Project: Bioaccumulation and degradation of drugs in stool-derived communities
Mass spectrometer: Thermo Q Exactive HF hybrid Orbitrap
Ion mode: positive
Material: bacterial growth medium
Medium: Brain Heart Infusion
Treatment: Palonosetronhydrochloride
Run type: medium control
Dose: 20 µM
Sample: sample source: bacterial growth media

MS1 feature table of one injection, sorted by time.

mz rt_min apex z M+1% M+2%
186.1238 1.76 8.8e5 - - -
100.0874 1.76 6.2e5 - - -
130.0501 1.76 6.2e5 - - -
116.1435 1.77 2.5e6 - - -
435.0825 1.77 1.7e6 - - -
104.0707 1.77 1.3e6 - - -
440.1086 1.77 9.0e5 - - -
255.0174 1.77 8.2e5 - - -
104.9283 1.77 3.8e5 - - -
103.8089 1.78 1.1e6 - - -
104.0989 1.78 2.6e6 - - -
98.5124 1.78 2.4e6 - - -
127.0868 1.78 9.3e5 - - -
89.0424 1.79 3.2e6 - - -
102.0916 1.79 3.0e6 - - -
292.1292 1.79 9.8e5 - - -
97.9691 1.79 8.9e5 - - -
193.0644 1.79 5.4e5 - - -
89.5072 1.79 5.3e5 - - -
106.0689 1.80 3.0e6 - - -
216.0855 1.80 1.9e6 - - -
60.0813 1.80 1.8e6 - - -
261.1447 1.80 9.5e5 - - -
170.1290 1.80 5.9e5 - - -
164.0568 1.81 9.7e5 - - -
207.2068 1.82 3.4e6 - - -
154.9903 1.82 9.7e5 - - -
104.4052 1.82 3.2e6 - - -
103.8105 1.82 3.2e6 3 33 -
81.0339 1.82 3.1e6 - - -
312.1916 1.82 2.3e6 - - -
112.0871 1.82 1.0e6 - - -
247.1191 1.82 1.0e6 - - -
186.9809 1.82 5.0e5 - - -
370.1971 1.82 4.9e5 - - -
188.1282 1.83 4.0e6 - - -
104.4075 1.83 1.3e6 - - -
201.9911 1.83 4.0e5 - - -
224.0118 1.83 3.8e5 - - -
273.1444 1.84 8.2e5 - - -
181.9883 1.84 6.3e5 - - -
328.9154 1.84 5.7e5 - - -
189.0870 1.84 3.8e5 - - -
190.1074 1.85 1.9e6 - - -
251.1754 1.85 1.6e6 - - -
114.0914 1.85 1.3e6 - - -
156.1020 1.85 1.1e6 - - -
187.0866 1.85 7.6e5 - - -
164.0819 1.85 4.9e5 - - -
85.0764 1.86 3.7e6 - - -
214.1186 1.86 2.4e6 - - -
285.1597 1.86 1.5e6 - - -
208.1808 1.86 9.8e5 - - -
111.0919 1.86 8.3e5 - - -
247.1078 1.86 5.0e5 - - -
147.1128 1.86 4.9e5 - - -
92.0372 1.86 3.8e5 - - -
223.9883 1.86 3.6e5 - - -
747.3712 1.86 2.3e6 1 56 12
186.0761 1.86 2.2e6 - - -
180.1019 1.86 1.8e6 - - -
158.0271 1.86 1.2e6 - - -
390.1760 1.86 8.9e5 - - -
221.1285 1.86 7.8e5 - - -
124.0757 1.86 6.1e5 - - -
485.3086 1.86 5.7e5 - - -
311.1059 1.86 5.5e5 - - -
254.1863 1.86 4.7e5 - - -
123.0918 1.86 4.0e5 - - -
110.5219 1.86 3.6e5 - - -
181.0972 1.86 3.6e5 - - -
156.0768 1.87 4.8e6 1 6 -
158.0924 1.87 1.6e6 - - -
182.0812 1.87 9.0e5 - - -
81.0175 1.87 7.0e5 - - -
469.2661 1.87 6.4e5 - - -
313.2120 1.87 5.3e5 - - -
170.0924 1.87 5.0e5 - - -
510.2926 1.87 4.9e5 - - -
604.2665 1.87 4.9e5 - - -
128.0819 1.87 4.1e5 - - -
299.1755 1.87 4.1e5 - - -
217.0642 1.87 4.0e5 - - -
230.1024 1.88 4.0e6 1 13 -
197.1285 1.88 3.6e6 1 13 -
90.0554 1.88 3.5e6 - - -
487.2763 1.88 6.5e5 - - -
609.3606 1.88 4.3e5 - - -
267.1703 1.88 4.3e5 - - -
307.1442 1.88 4.1e5 - - -
158.1540 1.88 4.0e5 - - -
769.3530 1.88 3.6e5 - - -
277.1286 1.88 3.5e5 - - -
604.2997 1.88 3.4e5 - - -
206.1025 1.88 3.4e5 - - -
88.0761 1.88 4.6e6 1 5 -
151.0754 1.88 2.4e6 - - -
168.1019 1.88 1.7e6 - - -
624.2464 1.88 4.4e5 - - -
74.0969 1.89 3.5e6 - - -
126.0551 1.89 8.4e5 - - -
220.1081 1.89 7.7e5 - - -
198.1125 1.89 5.5e5 - - -
354.1659 1.89 4.5e5 - - -
129.0660 1.89 4.0e5 - - -
264.1133 1.90 9.8e5 - - -
313.1910 1.90 9.6e5 - - -
378.2391 1.90 9.3e5 1 25 -
261.1234 1.90 8.7e5 - - -
489.3075 1.90 8.3e5 - - -
293.1134 1.90 7.3e5 - - -
310.2126 1.90 7.3e5 - - -
100.1124 1.90 4.6e5 - - -
328.1868 1.90 4.0e5 - - -
180.1131 1.90 3.7e5 - - -
521.2245 1.90 3.5e5 - - -
269.1860 1.90 3.7e6 - - -
176.0918 1.90 1.1e6 - - -
275.1026 1.90 1.1e6 - - -
271.1440 1.90 9.4e5 - - -
457.3388 1.90 9.0e5 - - -
416.3231 1.90 9.0e5 - - -
104.0709 1.90 6.5e5 - - -
219.1128 1.90 6.2e5 - - -
372.2246 1.90 5.5e5 - - -
325.1871 1.90 4.5e5 - - -
200.1030 1.90 4.1e5 - - -
651.3714 1.90 4.0e5 - - -
369.2136 1.90 3.9e5 - - -
320.1718 1.90 3.5e5 - - -
237.1598 1.91 1.4e6 1 14 -
155.0815 1.91 9.3e5 - - -
305.1496 1.91 7.8e5 - - -
398.2400 1.91 7.7e5 - - -
347.1966 1.91 7.1e5 - - -
60.0580 1.91 6.2e5 - - -
127.0867 1.91 5.9e5 - - -
324.1290 1.91 5.7e5 - - -
113.0712 1.91 5.5e5 - - -
590.2830 1.91 5.2e5 - - -
224.1282 1.91 4.3e5 - - -
331.1978 1.91 4.1e5 - - -
503.2531 1.91 4.0e5 - - -
505.2295 1.92 2.1e6 1 25 -
455.3229 1.92 9.6e5 - - -
586.3816 1.92 5.9e5 1 39 -
140.1070 1.92 5.8e5 - - -
196.1445 1.92 5.8e5 - - -
520.2404 1.92 5.7e5 - - -
110.0603 1.92 5.5e5 - - -
382.1835 1.92 5.5e5 - - -
239.1501 1.92 5.1e5 - - -
136.0757 1.92 4.0e5 - - -
234.1337 1.92 3.7e5 - - -
346.1975 1.92 3.5e5 - - -
121.0650 1.92 4.4e6 - - -
153.0408 1.92 2.6e6 - - -
232.1544 1.92 2.5e6 - - -
120.0810 1.92 2.3e6 - - -
324.2030 1.92 2.1e6 1 13 -
169.2571 1.92 1.2e6 - - -
324.0641 1.92 1.0e6 - - -
66.1159 1.92 8.3e5 - - -
542.2826 1.92 8.3e5 1 32 -
68.1300 1.92 7.8e5 - - -
501.2712 1.92 7.4e5 - - -
568.2980 1.92 7.0e5 - - -
270.1894 1.92 6.5e5 - - -
266.1863 1.92 6.1e5 - - -
256.1334 1.92 5.8e5 - - -
175.1192 1.92 5.5e5 - - -
337.2234 1.92 5.1e5 - - -
312.1304 1.92 4.8e5 - - -
372.2128 1.92 4.7e5 - - -
431.2652 1.92 4.6e5 - - -
84.1263 1.92 4.5e5 - - -
188.1394 1.92 3.6e5 - - -
192.1131 1.92 3.5e5 - - -
143.1854 1.92 3.4e5 - - -
149.0234 1.92 3.4e5 - - -
507.2818 1.93 2.0e6 1 27 -
128.1071 1.93 1.7e6 - - -
134.0714 1.93 1.7e6 - - -
270.1449 1.93 1.2e6 - - -
479.2116 1.93 1.2e6 1 24 -
203.0485 1.93 7.9e5 - - -
511.1490 1.93 6.2e5 - - -
230.1155 1.93 5.2e5 - - -
84.0452 1.93 4.6e5 - - -
590.3302 1.93 3.5e5 - - -
365.1821 1.94 3.6e6 1 16 -
222.1713 1.94 3.1e6 1 11 -
206.0846 1.94 1.8e6 1 13 -
479.2615 1.94 1.2e6 - - -
366.2022 1.94 8.9e5 - - -
252.1472 1.94 7.8e5 - - -
329.0431 1.94 7.6e5 - - -
211.1078 1.94 7.2e5 - - -
339.1664 1.94 4.4e5 - - -
322.1873 1.94 4.1e5 - - -
360.2130 1.94 3.8e5 - - -
138.0914 1.95 4.1e6 1 10 -
84.0812 1.95 3.0e6 - - -
427.2189 1.95 1.7e6 1 22 -
205.0642 1.95 1.6e6 - - -
221.1033 1.95 1.6e6 - - -
231.1339 1.95 1.0e6 - - -
287.1712 1.95 8.8e5 - - -
141.0659 1.95 5.5e5 - - -
274.1761 1.95 5.4e5 - - -
146.1289 1.95 5.4e5 - - -
701.3870 1.95 4.5e5 1 46 -
338.1824 1.95 4.5e5 - - -
406.1974 1.95 4.5e5 - - -
259.1443 1.95 4.2e5 - - -
251.1005 1.95 3.5e5 - - -
216.1231 1.95 3.4e5 - - -
125.0711 1.95 4.0e6 1 8 -
473.2763 1.95 3.7e6 1 35 -
544.2405 1.95 2.4e6 1 31 -
303.1704 1.95 2.4e6 1 21 -
190.1074 1.95 2.0e6 - - -
60.0643 1.95 2.0e6 - - -
262.0976 1.95 1.9e6 - - -
242.1863 1.95 1.4e6 - - -
475.2927 1.95 1.3e6 1 32 -
604.3346 1.95 1.3e6 1 38 -
295.1289 1.95 1.1e6 1 17 -
115.0868 1.95 6.6e5 - - -
230.1863 1.95 6.0e5 - - -
573.3037 1.95 5.9e5 - - -
641.3292 1.95 5.5e5 - - -
370.0698 1.95 4.8e5 - - -
631.2509 1.95 4.4e5 - - -
265.1182 1.95 4.1e5 - - -
275.1602 1.95 4.0e5 - - -
449.2008 1.95 3.9e5 - - -
330.1814 1.95 3.9e5 - - -
203.1027 1.96 2.7e6 1 11 -
264.1344 1.96 1.6e6 1 14 -
392.2546 1.96 1.6e6 1 24 -
552.3758 1.96 1.3e6 1 34 -
151.0866 1.96 1.1e6 - - -
572.3657 1.96 6.7e5 - - -
245.1285 1.96 6.4e5 - - -
114.0552 1.96 6.3e5 - - -
160.1332 1.96 5.8e5 - - -
248.1395 1.96 5.7e5 - - -
193.0973 1.96 5.4e5 - - -
443.3233 1.96 5.4e5 - - -
428.2503 1.96 4.8e5 - - -
574.2862 1.96 4.4e5 - - -
248.1606 1.96 4.2e5 - - -
374.1823 1.96 4.2e5 - - -
228.1344 1.96 4.2e5 - - -
150.0663 1.96 4.0e5 - - -
198.1125 1.96 3.9e5 - - -
342.1813 1.96 3.8e5 - - -
361.1866 1.96 3.8e5 - - -
225.1598 1.96 3.7e5 - - -
172.1081 1.97 2.2e6 - - -
239.1754 1.97 2.1e6 - - -
402.3077 1.97 2.1e6 1 20 -
175.0867 1.97 2.0e6 - - -
283.1289 1.97 1.1e6 - - -
318.2175 1.97 7.2e5 - - -
184.0968 1.97 6.0e5 - - -
246.1336 1.97 4.7e5 - - -
259.1034 1.97 4.7e5 - - -
512.2871 1.97 4.5e5 - - -
280.9956 1.97 4.2e5 - - -
225.0846 1.97 4.0e5 - - -
257.1497 1.97 3.8e5 - - -
540.3758 1.97 3.5e5 - - -
308.1970 1.97 3.3e5 - - -
313.1547 1.97 1.3e6 1 24 -
211.1191 1.97 1.3e6 - - -
117.1025 1.97 9.1e5 - - -
84.0560 1.97 5.1e5 - - -
208.1558 1.97 4.7e5 - - -
298.1147 1.98 9.4e5 - - -
138.1027 1.98 8.8e5 - - -
177.1387 1.98 8.2e5 - - -
442.3105 1.98 5.7e5 - - -
75.0688 1.98 5.3e5 - - -
390.1758 1.98 4.9e5 - - -
286.1550 1.98 3.7e5 - - -
285.1346 1.99 4.5e6 1 17 -
169.0972 1.99 3.9e6 1 8 -
200.0919 1.99 2.0e6 1 12 -
109.0763 1.99 1.9e6 - - -
299.1965 1.99 1.1e6 1 29 -
147.0553 1.99 8.3e5 - - -
376.2102 1.99 5.5e5 - - -
303.1340 1.99 1.1e6 - - -
351.0752 1.99 8.8e5 - - -
473.3448 1.99 7.5e5 - - -
231.1451 1.99 4.4e5 - - -
148.1081 1.99 3.9e5 - - -
223.1554 1.99 3.8e5 - - -
252.1473 2.00 2.9e6 - - -
62.7869 2.00 2.7e6 - - -
131.0947 2.00 2.7e6 - - -
264.1707 2.00 2.5e6 1 17 -
62.7879 2.00 2.1e6 - - -
441.3073 2.00 1.8e6 - - -
594.3978 2.00 1.8e6 1 35 -
169.0609 2.00 1.5e6 - - -
186.0873 2.00 1.3e6 - - -
100.0508 2.00 1.2e6 - - -
110.0715 2.00 9.7e5 - - -
215.0486 2.00 9.5e5 - - -
99.0556 2.00 9.3e5 - - -
625.3670 2.00 8.8e5 - - -
221.0921 2.00 7.4e5 - - -
128.0707 2.00 6.8e5 - - -
273.1324 2.00 6.6e5 - - -
626.3685 2.00 6.1e5 1 37 -
198.1601 2.00 5.6e5 - - -
144.1020 2.00 5.2e5 - - -
291.1160 2.00 5.2e5 - - -
213.1598 2.00 4.9e5 - - -
81.0452 2.00 4.2e5 - - -
63.0378 2.00 3.6e5 - - -
189.1022 2.00 3.5e5 - - -
746.4200 2.01 4.5e6 1 41 10
370.2086 2.01 1.6e6 - - -
333.1810 2.01 1.1e6 - - -
196.0969 2.01 1.0e6 - - -
252.1697 2.01 7.8e5 - - -
541.3347 2.01 5.4e5 - - -
184.1445 2.01 4.6e5 - - -
301.1660 2.01 3.7e5 - - -
139.0866 2.01 4.8e6 1 8 -
88.1125 2.01 3.0e6 - - -
247.1190 2.01 1.9e6 - - -
518.2589 2.01 1.6e6 1 26 -
273.1599 2.01 9.1e5 - - -
241.1546 2.01 7.8e5 - - -
534.2329 2.01 5.9e5 - - -
271.1441 2.01 5.2e5 - - -
588.4330 2.01 5.1e5 - - -
550.1959 2.01 4.9e5 - - -
871.4923 2.01 4.4e5 1 69 -
390.2235 2.01 4.3e5 - - -
219.1240 2.01 4.2e5 - - -
282.1336 2.01 4.1e5 - - -
839.5225 2.01 4.0e5 - - -
124.0672 2.01 4.0e5 - - -
199.1190 2.01 4.0e5 - - -
358.1871 2.01 3.6e5 - - -
237.1234 2.02 4.3e6 1 13 -
740.4558 2.02 3.8e6 1 38 8
200.1030 2.02 2.6e6 1 8 -
210.1125 2.02 1.1e6 - - -
554.3302 2.02 1.1e6 - - -
671.4125 2.02 7.8e5 1 40 -
310.1875 2.02 7.4e5 - - -
607.3204 2.02 6.7e5 - - -
572.3446 2.02 5.7e5 - - -
116.1072 2.02 5.5e5 - - -
217.1295 2.02 5.1e5 - - -
285.1239 2.02 3.5e5 - - -
223.0938 2.03 4.5e6 - - -
419.2150 2.03 3.1e6 1 21 -
60.0450 2.03 2.4e6 - - -
239.1391 2.03 1.5e6 - - -
627.3172 2.03 1.2e6 - - -
366.2249 2.03 7.7e5 - - -
113.0478 2.03 5.8e5 - - -
207.1128 2.03 5.1e5 - - -
215.1026 2.03 3.9e5 - - -
283.1652 2.03 3.4e5 - - -
303.2391 2.03 3.4e6 1 16 -
452.2507 2.03 2.4e6 1 20 -
216.0980 2.03 2.4e6 - - -
61.2958 2.03 2.1e6 - - -
374.1711 2.03 1.5e6 1 16 -
362.1936 2.03 1.4e6 1 23 -
163.1231 2.03 1.4e6 - - -
61.2969 2.03 1.3e6 - - -
127.0867 2.03 1.3e6 - - -
328.1658 2.03 1.3e6 - - -
531.3291 2.03 1.1e6 - - -
246.1833 2.03 1.0e6 - - -
561.3132 2.03 8.8e5 1 34 -
287.1423 2.03 8.7e5 - - -
399.2240 2.03 8.0e5 - - -
692.3974 2.03 7.4e5 1 33 -
429.3074 2.03 7.2e5 - - -
267.1687 2.03 6.8e5 - - -
345.1107 2.03 6.3e5 - - -
400.2919 2.03 5.5e5 - - -
240.1020 2.03 5.4e5 - - -
165.1135 2.03 5.4e5 - - -
152.0707 2.03 5.0e5 - - -
199.0714 2.03 4.8e5 - - -
89.0601 2.03 4.7e5 - - -
453.2821 2.03 4.6e5 - - -
434.2763 2.03 4.2e5 - - -
